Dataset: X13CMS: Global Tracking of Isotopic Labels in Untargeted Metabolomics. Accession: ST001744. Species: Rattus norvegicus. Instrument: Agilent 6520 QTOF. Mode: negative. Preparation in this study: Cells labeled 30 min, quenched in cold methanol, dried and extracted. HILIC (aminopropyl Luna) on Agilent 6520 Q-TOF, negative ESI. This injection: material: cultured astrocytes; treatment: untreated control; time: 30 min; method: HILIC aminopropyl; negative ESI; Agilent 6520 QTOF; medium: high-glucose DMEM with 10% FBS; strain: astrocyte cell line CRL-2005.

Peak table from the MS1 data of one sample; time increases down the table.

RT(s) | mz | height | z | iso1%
1120 | 987.909 | 2.1e3 | - | -
1121 | 459.993 | 7.1e3 | - | -
1121 | 693.977 | 3.4e3 | - | -
1121 | 948.866 | 3.2e3 | - | -
1121 | 485.004 | 3.1e3 | - | -
1121 | 625.990 | 3.0e3 | - | -
1121 | 564.899 | 2.8e3 | - | -
1121 | 951.955 | 2.3e3 | - | -
1121 | 901.896 | 2.1e3 | - | -
1121 | 850.901 | 2.1e3 | - | -
1122 | 700.860 | 4.1e3 | - | -
1122 | 728.909 | 3.7e3 | - | -
1122 | 670.947 | 3.2e3 | - | -
1122 | 646.906 | 3.1e3 | - | -
1122 | 864.867 | 2.9e3 | - | -
1122 | 1018.956 | 2.9e3 | - | -
1122 | 493.971 | 2.3e3 | - | -
1122 | 995.924 | 2.2e3 | - | -
1122 | 985.902 | 2.2e3 | - | -
1123 | 562.899 | 7.3e3 | - | -
1123 | 782.862 | 3.8e3 | - | -
1123 | 506.008 | 3.8e3 | - | -
1123 | 833.944 | 3.2e3 | - | -
1123 | 588.002 | 3.2e3 | - | -
1123 | 649.006 | 2.6e3 | - | -
1123 | 281.246 | 2.4e3 | - | -
1123 | 950.866 | 2.4e3 | - | -
1124 | 379.988 | 3.0e3 | - | -
1124 | 703.905 | 2.7e3 | - | -
1124 | 891.934 | 2.6e3 | - | -
1124 | 1032.876 | 2.2e3 | - | -
1125 | 504.015 | 9.6e3 | - | -
1125 | 424.013 | 4.2e3 | - | -
1125 | 845.949 | 3.3e3 | - | -
1125 | 903.919 | 2.6e3 | - | -
1125 | 865.904 | 2.2e3 | - | -
1126 | 560.897 | 7.4e3 | - | -
1126 | 599.988 | 4.3e3 | - | -
1126 | 809.927 | 3.0e3 | - | -
1126 | 318.886 | 2.9e3 | - | -
